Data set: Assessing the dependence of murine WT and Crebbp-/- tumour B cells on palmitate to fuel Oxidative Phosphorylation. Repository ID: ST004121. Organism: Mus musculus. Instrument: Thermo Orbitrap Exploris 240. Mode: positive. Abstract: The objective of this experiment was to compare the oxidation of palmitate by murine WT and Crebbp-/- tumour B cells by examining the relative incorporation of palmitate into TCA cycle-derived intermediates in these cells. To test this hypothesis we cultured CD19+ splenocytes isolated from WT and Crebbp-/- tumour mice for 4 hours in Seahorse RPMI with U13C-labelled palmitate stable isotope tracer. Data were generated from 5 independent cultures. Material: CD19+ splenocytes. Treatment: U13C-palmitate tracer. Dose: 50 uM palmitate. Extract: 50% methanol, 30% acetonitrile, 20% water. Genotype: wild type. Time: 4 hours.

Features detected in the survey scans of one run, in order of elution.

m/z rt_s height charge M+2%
124.087 1217 7.1e5 - -
101.071 1217 4.4e5 - -
97.076 1217 1.3e5 - -
126.103 1217 1.3e5 - -
87.055 1217 1.3e5 - -
172.072 1217 1.3e5 - -
140.082 1217 1.2e5 - -
142.098 1217 5.5e4 - -
136.087 1217 4.0e4 - -
194.085 1222 4.9e5 - -
146.084 1224 4.5e4 - -
195.123 1227 9.2e4 - -
194.085 1234 5.3e5 - -
195.123 1234 9.1e4 - -
124.087 1236 1.1e5 - -
212.099 1237 1.6e5 - -
103.087 1240 4.8e5 - -
101.071 1240 1.9e5 - -
97.076 1240 5.8e4 - -
138.111 1240 5.5e4 - -
212.088 1241 8.5e4 - -
103.087 1247 6.3e5 - -
98.071 1247 3.3e5 - -
101.071 1247 2.3e5 - -
122.071 1247 1.7e5 - -
124.087 1247 1.6e5 - -
110.071 1247 1.5e5 - -
194.085 1248 5.8e5 - -
212.089 1252 9.7e4 - -
215.094 1252 5.4e4 - -
146.084 1253 4.3e4 - -
85.076 1255 1.0e6 - -
103.087 1255 5.1e5 - -
161.111 1258 5.3e4 - -
98.071 1259 4.1e5 - -
124.087 1259 2.6e5 - -
103.087 1260 5.4e5 - -
172.072 1260 1.1e5 - -
219.174 1263 2.5e5 - -
98.071 1264 6.0e5 - -
124.087 1264 3.3e5 - -
103.087 1265 7.3e5 - -
101.071 1265 2.4e5 - -
110.071 1265 1.4e5 - -
122.071 1265 1.3e5 - -
125.082 1265 8.9e4 - -
195.123 1265 8.4e4 - -
76.039 1265 6.8e4 - -
126.103 1265 6.6e4 - -
86.084 1265 6.3e4 - -
115.087 1265 5.3e4 - -
144.077 1265 4.4e4 - -
146.084 1266 4.3e4 - -
220.178 1266 4.3e4 - -
119.082 1267 2.9e5 - -
194.085 1268 5.8e5 - -
298.347 1268 1.1e5 1 -
195.123 1269 8.5e4 - -
212.089 1272 1.3e5 - -
194.085 1274 5.8e5 - -
212.089 1276 9.7e4 - -
85.076 1279 9.1e5 - -
98.071 1279 3.9e5 - -
101.071 1279 1.4e5 - -
103.087 1280 4.6e5 - -
124.087 1280 2.4e5 - -
161.111 1284 5.4e4 - -
103.087 1286 7.0e5 - -
98.071 1286 4.3e5 - -
119.082 1286 2.8e5 - -
86.084 1286 5.5e4 - -
111.092 1286 4.7e4 - -
212.099 1287 2.5e5 1 -
97.076 1288 6.4e4 - -
103.087 1289 7.2e5 - -
101.071 1289 2.1e5 - -
122.071 1289 1.1e5 - -
126.103 1289 1.0e5 - -
115.087 1289 6.6e4 - -
98.071 1290 5.1e5 - -
124.087 1290 3.0e5 - -
215.094 1291 5.9e4 - -
212.106 1291 4.6e4 - -
194.085 1293 6.3e5 - -
85.076 1300 7.1e5 - -
103.087 1300 4.3e5 - -
101.071 1300 1.5e5 - -
195.123 1302 8.9e4 - -
215.094 1305 5.3e4 - -
213.101 1306 4.6e4 - -
100.078 1308 5.2e4 - -
194.085 1309 6.5e5 - -
195.123 1315 8.9e4 - -
98.071 1317 2.3e5 - -
85.076 1320 5.9e5 - -
103.087 1320 3.5e5 - -
124.087 1320 9.8e4 - -
122.071 1320 4.2e4 - -
175.133 1324 4.7e4 - -
213.101 1324 4.4e4 - -
195.123 1325 8.5e4 - -
124.087 1332 1.2e5 - -
85.076 1333 6.5e5 - -
103.087 1333 4.5e5 - -
98.071 1333 3.2e5 - -
101.071 1333 1.5e5 - -
195.123 1334 8.7e4 - -
95.061 1337 6.8e5 - -
212.102 1340 1.6e5 - -
175.133 1341 4.1e4 - -
215.094 1342 6.4e4 - -
212.089 1345 1.3e5 - -
195.123 1345 7.9e4 - -
212.089 1346 1.4e5 - -
174.185 1348 4.2e4 - -
215.094 1350 6.1e4 - -
85.076 1353 1.0e6 - -
194.085 1353 7.4e5 - -
103.087 1353 6.2e5 - -
98.071 1353 4.0e5 - -
124.087 1353 1.9e5 - -
101.071 1353 1.3e5 - -
172.072 1353 5.5e4 - -
212.090 1354 1.4e5 - -
195.123 1354 8.8e4 - -
194.085 1357 7.2e5 - -
95.061 1362 7.2e5 - -
195.123 1366 8.7e4 - -
194.085 1371 7.5e5 - -
213.101 1371 5.6e4 - -
215.094 1373 6.3e4 - -
85.076 1374 3.8e5 - -
103.087 1374 3.2e5 - -
